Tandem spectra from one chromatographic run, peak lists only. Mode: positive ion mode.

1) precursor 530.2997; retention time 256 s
#Product m/z|rel. int.
116.073|26
127.085|12
155.077|10
159.104|11
170.118|11
175.098|18
229.104|16
229.155|100
230.151|17
243.117|11
243.146|17
247.134|12
271.150|17
301.147|14
305.061|11
312.093|12
317.091|11
392.123|10
397.172|10
527.294|13
528.297|19
530.294|35

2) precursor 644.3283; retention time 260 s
#Product m/z|rel. int.
116.067|5
183.145|5
229.033|5
229.154|100
230.103|6
230.160|9
244.102|7
255.110|18
257.143|9
283.105|18
285.142|5
340.146|10
340.188|5
360.190|17
380.161|13
388.194|7
416.181|15
428.212|8
473.257|5
493.237|9
641.862|5
644.334|28

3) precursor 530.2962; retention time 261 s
#Product m/z|rel. int.
156.081|10
158.059|12
172.081|9
183.140|11
195.114|11
199.876|10
200.071|43
208.105|12
229.153|100
230.161|21
252.084|11
271.147|26
272.146|14
274.146|12
280.098|8
283.101|19
299.137|58
300.107|19
300.134|19
376.231|11
451.295|9
530.296|44

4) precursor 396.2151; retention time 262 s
#Product m/z|rel. int.
132.102|12
165.098|13
183.150|12
211.155|12
219.042|11
229.154|100
230.162|15
231.106|22
235.112|16
235.161|14
258.039|23
269.120|12
315.114|14
316.146|14
325.092|16
325.136|51
333.139|13
353.145|50
354.132|29
366.171|13
391.219|19
394.156|15

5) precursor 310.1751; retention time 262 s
#Product m/z|rel. int.
104.042|14
145.958|5
164.098|11
166.008|9
192.078|12
193.100|8
199.143|16
212.108|11
255.065|15
263.213|14
264.174|77
266.081|13
267.013|14
284.102|14
308.137|3
310.175|100

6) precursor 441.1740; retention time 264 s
#Product m/z|rel. int.
98.058|18
99.990|23
129.095|29
136.080|19
164.107|23
167.063|19
191.186|17
203.087|18
208.089|26
211.133|21
228.090|18
229.156|18
236.122|18
238.078|26
244.133|17
250.127|26
265.145|21
266.132|100
294.120|20
295.099|17
337.091|24
359.662|29

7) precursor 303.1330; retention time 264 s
#Product m/z|rel. int.
113.064|23
144.025|21
144.043|100
188.141|21
204.019|18
214.136|11
230.074|57
240.143|16
258.149|27
274.105|24
279.110|20
283.187|15
286.142|53
301.152|35

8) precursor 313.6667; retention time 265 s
#Product m/z|rel. int.
116.036|11
116.069|100
117.068|10
132.089|9
148.109|9
166.119|8
183.147|11
184.156|8
188.047|11
206.058|36
211.150|8
231.094|14
231.121|17
270.105|8
273.109|33
273.134|78
274.141|43
277.205|8
295.226|12
296.127|9
301.131|53
302.136|13

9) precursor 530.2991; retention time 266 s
#Product m/z|rel. int.
116.071|29
171.113|17
222.169|14
229.156|100
230.151|19
240.065|25
244.122|25
245.112|18
271.176|28
285.112|25
291.118|14
299.075|20
300.144|16
314.173|15
327.215|15
333.149|15
341.156|17
345.174|17
349.136|15
356.210|19
373.157|15
504.310|20

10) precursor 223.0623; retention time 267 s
#Product m/z|rel. int.
89.058|14
97.064|14
149.107|7
164.105|10
165.127|11
178.963|14
180.952|10
201.114|13
207.024|14
213.977|9
219.187|6
223.064|100

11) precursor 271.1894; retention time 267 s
#Product m/z|rel. int.
105.071|23
211.143|13
211.155|15
212.814|4
237.098|26
245.147|21
271.192|100

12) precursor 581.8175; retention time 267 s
#Product m/z|rel. int.
86.095|24
91.059|25
120.076|29
121.083|32
129.101|27
213.152|39
224.094|28
228.136|26
241.126|29
261.154|34
265.119|25
280.047|31
280.129|100
281.109|25
296.088|26
316.153|29
341.185|26
382.173|29
391.187|26
393.216|25
413.222|25
542.311|27

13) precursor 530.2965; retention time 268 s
#Product m/z|rel. int.
116.071|22
155.082|26
215.131|20
229.115|26
229.151|100
245.187|17
248.063|17
256.113|35
260.166|18
261.137|22
265.130|26
303.130|21
303.169|27
309.146|18
328.145|18
338.156|18
363.123|15
377.240|22
399.165|19
419.155|16
528.307|23
530.294|85

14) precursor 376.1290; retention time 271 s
#Product m/z|rel. int.
148.062|17
167.058|30
169.058|23
174.129|16
213.068|25
223.073|11
229.149|19
249.132|21
251.170|11
252.162|17
287.204|16
315.267|21
324.127|21
329.076|11
330.121|30
331.118|11
353.158|13
361.157|10
369.064|14
370.078|15
374.115|17
376.126|100

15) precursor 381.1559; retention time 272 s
#Product m/z|rel. int.
105.034|15
110.109|6
143.115|13
171.110|8
178.055|8
188.048|9
197.134|8
206.061|8
215.087|6
229.107|13
229.151|9
232.123|7
240.084|6
264.027|8
267.109|6
273.093|15
273.156|10
301.133|9
302.145|7
319.122|7
352.232|7
381.154|100

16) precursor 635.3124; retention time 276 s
#Product m/z|rel. int.
116.069|27
183.153|18
205.121|14
216.884|15
229.163|23
233.124|21
248.874|13
261.071|13
261.123|52
298.124|13
307.146|13
314.173|25
357.182|100
358.186|36
376.188|22
449.209|14
479.242|13
509.228|15
520.237|71
521.250|49
590.742|16
635.310|78

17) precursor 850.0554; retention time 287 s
#Product m/z|rel. int.
154.063|6
229.925|6
230.119|9
232.933|8
247.936|11
257.167|7
277.979|8
286.162|6
303.073|6
360.183|9
419.993|7
447.113|8
471.964|6
505.185|7
505.994|6
509.336|7
563.973|15
656.978|7
675.967|23
807.997|100
808.990|15
850.050|29

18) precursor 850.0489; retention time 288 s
#Product m/z|rel. int.
214.132|9
218.130|9
226.994|10
230.114|20
250.901|10
254.986|12
358.922|9
471.956|18
473.252|9
523.950|14
527.287|10
552.007|11
563.964|22
638.373|9
676.004|17
679.895|10
680.136|9
776.242|9
807.853|13
808.002|100
809.009|10
850.047|56

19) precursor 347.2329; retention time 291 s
#Product m/z|rel. int.
185.078|14
200.129|9
200.161|100
201.170|22
229.154|19
230.150|14
234.135|4
237.119|14
251.142|11
255.093|12
303.172|16
327.126|7
327.172|10
329.244|12
336.073|9
345.204|9
347.237|61

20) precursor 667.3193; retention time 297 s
#Product m/z|rel. int.
185.066|4
195.059|4
201.126|2
213.070|5
244.077|2
263.135|3
264.113|52
265.113|8
269.973|2
292.106|100
293.112|28
327.190|2
521.315|2

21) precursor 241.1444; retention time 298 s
#Product m/z|rel. int.
87.079|50
88.085|5
111.081|3
121.102|4
127.086|5
137.062|3
153.131|3
154.983|4
155.038|6
155.069|14
163.117|4
173.083|7
179.886|2
181.080|4
181.124|100
182.125|22
185.088|9
195.083|4
200.138|2
213.163|3
219.982|2
225.131|4

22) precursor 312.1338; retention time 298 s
#Product m/z|rel. int.
99.083|8
151.018|7
163.104|10
167.038|12
167.060|28
168.060|10
185.071|60
186.074|8
187.025|9
195.057|12
207.179|7
213.051|16
234.868|9
237.113|11
248.114|14
266.128|100
267.135|30
277.212|8
289.142|7
295.036|8
295.227|9
310.094|9

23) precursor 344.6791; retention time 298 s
#Product m/z|rel. int.
86.103|9
105.035|17
110.068|9
116.047|13
116.070|100
119.091|10
128.066|10
193.020|8
229.151|24
246.037|12
250.063|26
251.134|8
267.077|8
268.045|15
268.071|54
269.070|15
275.034|8
307.088|14
315.188|13
333.166|8
335.150|80
336.161|10

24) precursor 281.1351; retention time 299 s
#Product m/z|rel. int.
161.024|39
167.119|78
181.030|76
181.120|100
186.126|79
197.130|84
219.112|60
242.183|60
245.881|39
276.036|60
279.163|73
279.192|31
279.228|69

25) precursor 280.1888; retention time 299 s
#Product m/z|rel. int.
149.129|10
166.099|5
167.122|18
220.014|15
263.195|10
278.056|3
278.191|19
280.192|100

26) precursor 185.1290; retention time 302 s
#Product m/z|rel. int.
106.949|25
114.088|15
182.909|5
185.132|100

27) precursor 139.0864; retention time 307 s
#Product m/z|rel. int.
109.076|9
110.979|4
117.957|4
121.075|12
139.089|100

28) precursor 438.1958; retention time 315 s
#Product m/z|rel. int.
165.103|80
176.012|100
205.082|61
211.151|70
212.077|54
245.130|42
341.228|33
371.212|81
376.988|44
390.097|42

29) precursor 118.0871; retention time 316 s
#Product m/z|rel. int.
118.087|100
118.127|10
118.355|6

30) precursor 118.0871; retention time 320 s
#Product m/z|rel. int.
117.073|20
117.108|17
118.087|100
118.128|8
118.143|5

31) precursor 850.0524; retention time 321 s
#Product m/z|rel. int.
199.007|7
213.086|7
228.909|7
230.921|8
317.153|6
323.131|9
412.935|8
429.942|7
434.948|8
437.205|8
462.914|10
539.295|6
583.977|9
663.229|7
675.986|15
683.921|8
695.996|7
807.784|9
808.005|100
808.997|11
810.010|7
810.960|6

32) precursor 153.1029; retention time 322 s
#Product m/z|rel. int.
134.885|20
153.101|100

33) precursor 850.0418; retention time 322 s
#Product m/z|rel. int.
245.912|7
245.938|7
246.929|10
266.926|10
299.933|7
320.916|9
352.828|9
415.087|9
511.115|7
537.528|8
543.968|13
563.959|16
655.967|9
671.311|7
671.382|9
675.020|7
675.973|8
676.018|14
807.990|100
808.946|10
809.011|22
850.035|24

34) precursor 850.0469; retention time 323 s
#Product m/z|rel. int.
170.020|6
213.134|7
231.162|7
266.989|10
310.172|6
319.949|10
348.955|7
388.956|7
453.822|7
469.971|8
563.892|6
563.980|7
583.979|9
606.089|7
635.919|7
660.313|7
675.984|17
676.972|6
808.007|100
808.983|8
809.022|12
850.056|47

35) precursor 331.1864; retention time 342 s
#Product m/z|rel. int.
163.096|12
195.119|23
210.112|14
215.142|13
253.104|13
255.123|11
276.152|13
284.849|16
307.001|14
307.072|10
314.148|11
327.041|9
329.088|6
331.188|100

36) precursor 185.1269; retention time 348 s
#Product m/z|rel. int.
157.124|20
185.125|100

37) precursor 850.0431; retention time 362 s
#Product m/z|rel. int.
121.873|7
164.917|9
232.968|6
268.014|7
337.947|7
343.920|11
432.937|7
471.959|7
502.020|10
553.959|8
563.972|10
583.984|9
591.327|8
601.987|7
655.970|9
664.349|7
675.970|8
695.991|7
753.364|8
807.992|100
808.935|12
809.018|16

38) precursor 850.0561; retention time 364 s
#Product m/z|rel. int.
197.127|5
228.916|5
237.931|7
276.972|5
287.933|6
293.199|5
300.917|6
312.175|6
328.976|5
329.979|6
337.952|6
347.232|5
359.951|5
374.792|5
510.202|5
655.903|5
655.994|7
765.947|7
807.927|21
807.993|100
808.992|18
810.014|8

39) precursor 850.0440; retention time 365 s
#Product m/z|rel. int.
337.190|6
337.941|7
411.947|10
421.212|6
422.971|6
431.953|6
432.899|6
456.129|6
457.985|6
572.615|6
583.975|7
603.314|6
655.959|6
675.982|13
676.953|6
677.132|6
789.952|6
807.938|25
808.004|100
809.006|19
809.979|7
850.041|43

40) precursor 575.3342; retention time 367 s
#Product m/z|rel. int.
230.904|7
237.097|4
258.142|6
280.145|7
291.079|3
299.044|3
299.097|4
299.161|100
300.168|15
317.120|7
317.151|4
317.177|10
318.101|6
318.176|6
330.773|6
342.852|4
365.122|7
386.733|3
432.692|6
513.125|6

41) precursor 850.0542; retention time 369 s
#Product m/z|rel. int.
161.026|10
225.159|11
249.901|7
286.943|8
328.000|10
341.980|8
347.996|7
359.955|7
411.944|9
413.239|7
472.932|9
544.942|13
563.943|10
603.982|8
612.126|7
675.990|12
807.828|8
808.006|100
808.771|7
808.933|9
809.010|35
850.052|56

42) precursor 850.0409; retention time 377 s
#Product m/z|rel. int.
224.158|11
227.930|22
230.113|11
237.971|10
258.953|9
297.891|12
321.249|12
403.952|11
418.910|11
455.370|11
465.842|13
543.951|18
563.920|10
563.996|16
675.929|15
675.974|13
693.980|11
807.871|31
807.922|16
808.010|100
808.519|12
809.003|25

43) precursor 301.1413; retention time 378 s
#Product m/z|rel. int.
201.075|19
241.102|15
244.129|8
253.172|11
261.092|16
263.240|15
275.080|9
299.077|11
299.145|5
299.189|11
299.236|13
301.145|100

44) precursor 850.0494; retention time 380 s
#Product m/z|rel. int.
124.919|7
219.112|10
226.911|8
250.789|7
258.958|6
263.082|8
291.943|7
308.968|10
320.939|6
451.958|7
462.997|11
480.015|10
615.048|7
655.947|9
655.989|7
675.969|8
713.641|6
808.000|100
808.966|9
809.019|14
810.012|7
850.051|49

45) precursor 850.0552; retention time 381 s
#Product m/z|rel. int.
232.922|8
245.147|13
248.897|8
252.975|9
287.937|10
419.117|9
431.968|14
461.995|8
500.995|10
513.996|8
523.473|10
583.994|8
675.987|13
695.954|8
695.990|13
737.268|8
807.899|15
808.006|100
808.203|8
808.964|13
809.021|25
850.047|43

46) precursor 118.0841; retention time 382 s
#Product m/z|rel. int.
117.960|18
118.069|21
118.088|100

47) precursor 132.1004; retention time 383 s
#Product m/z|rel. int.
86.097|100

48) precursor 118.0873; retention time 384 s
#Product m/z|rel. int.
117.958|10
118.023|17
118.085|100

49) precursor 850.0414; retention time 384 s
#Product m/z|rel. int.
227.903|8
236.975|8
248.918|7
299.927|9
318.300|9
319.916|8
327.977|7
334.917|7
339.948|8
379.155|7
408.973|8
431.946|7
452.934|8
471.986|7
477.445|8
675.973|14
680.893|9
787.971|7
807.893|13
808.013|100
808.997|20
848.139|8

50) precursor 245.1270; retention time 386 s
#Product m/z|rel. int.
143.996|80
217.920|29
219.148|100
226.138|86

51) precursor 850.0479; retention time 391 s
#Product m/z|rel. int.
236.957|6
248.914|7
319.944|14
339.945|7
357.955|9
394.206|7
420.807|8
451.963|8
458.955|9
543.957|7
563.967|9
655.877|6
675.974|10
693.912|10
724.342|7
807.902|19
807.992|100
808.904|8
808.976|12
809.027|15
809.265|9
850.045|60

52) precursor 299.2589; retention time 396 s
#Product m/z|rel. int.
97.065|81
100.107|72
115.076|100
141.094|59
142.164|62
147.117|85
157.133|63
165.163|90
175.984|78
257.145|59
258.152|47
258.252|75
263.242|74
265.223|47
279.233|44
281.237|91
297.170|71

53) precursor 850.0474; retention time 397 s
#Product m/z|rel. int.
166.015|17
166.926|22
247.933|29
267.994|15
284.016|19
319.931|27
357.063|19
359.858|18
359.944|17
438.170|18
452.931|18
472.936|18
655.974|21
675.943|29
675.981|50
771.450|22
791.072|15
807.887|17
807.987|100
808.997|19
809.938|16
850.036|96

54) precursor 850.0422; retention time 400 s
#Product m/z|rel. int.
155.976|12
192.080|8
219.133|7
229.121|8
229.920|6
234.961|10
249.905|6
341.935|9
357.191|7
363.101|9
363.892|6
379.897|8
409.944|7
425.203|7
426.236|6
473.777|9
543.950|12
564.878|8
607.046|7
750.740|9
807.995|100
809.003|21

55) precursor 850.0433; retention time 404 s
#Product m/z|rel. int.
191.075|7
241.099|8
245.937|7
268.921|10
284.061|7
289.079|8
317.942|11
319.939|19
329.076|8
457.957|10
523.957|10
551.492|7
564.936|9
574.032|8
641.085|8
675.968|13
702.340|7
807.925|8
808.009|100
808.956|10
809.010|15
850.041|41

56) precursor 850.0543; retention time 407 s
#Product m/z|rel. int.
155.000|8
178.004|6
206.970|7
227.921|14
280.140|8
299.923|9
320.915|6
379.329|7
392.919|8
411.969|6
450.942|11
570.842|6
655.966|7
675.961|10
676.005|9
687.278|6
770.899|6
807.898|9
808.001|100
809.004|17
847.972|6
850.055|49

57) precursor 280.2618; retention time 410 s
#Product m/z|rel. int.
82.946|15
114.093|15
126.074|12
137.140|15
157.146|13
161.131|13
163.136|12
165.163|13
168.135|14
170.156|29
180.181|12
182.163|12
201.043|16
238.221|12
242.195|13
245.175|14
245.220|17
246.218|11
263.243|62
264.241|31
268.907|11
280.259|100

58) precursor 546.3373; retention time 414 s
#Product m/z|rel. int.
84.080|4
116.076|3
263.051|22
282.149|3
291.068|4
319.063|2
319.108|16
320.104|4
347.148|2
375.121|4
375.139|5
375.173|52
376.177|7
385.254|4
431.235|13
432.235|9
487.155|3
487.226|5
487.298|100
488.303|31
489.313|5
534.293|3

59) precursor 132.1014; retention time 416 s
#Product m/z|rel. int.
86.098|51
132.102|100

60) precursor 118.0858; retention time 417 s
#Product m/z|rel. int.
117.033|11
117.070|13
117.950|16
118.089|100

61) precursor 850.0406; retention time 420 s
#Product m/z|rel. int.
212.914|20
228.903|11
291.922|13
319.939|17
321.936|11
343.215|20
344.806|14
451.906|17
451.954|14
460.980|10
464.033|20
503.000|14
584.012|13
641.409|15
655.810|19
675.909|12
675.951|12
691.090|11
808.007|100
809.010|53
846.596|10
850.046|57

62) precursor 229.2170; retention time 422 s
#Product m/z|rel. int.
85.095|7
103.075|12
111.080|8
159.135|6
171.128|2
173.154|5
181.094|26
181.160|2
205.035|8
210.181|6
211.106|9
229.220|100

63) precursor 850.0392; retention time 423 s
#Product m/z|rel. int.
167.110|7
201.113|8
229.140|9
238.947|7
245.943|12
269.109|8
290.096|10
307.229|11
426.902|8
451.158|7
451.962|8
463.241|8
523.942|8
543.968|16
551.978|9
675.976|14
807.887|8
808.002|100
808.987|17
809.060|8
848.136|7
850.045|52

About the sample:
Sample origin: Staphylococcus intermedius
Acquired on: maXis
Medium: Tryptic Soy Broth
Material: bacterial culture supernatant extract
Setting: healthy human skin isolate
Extract: methanol
Project: Staphylococcus healthy skin isolates
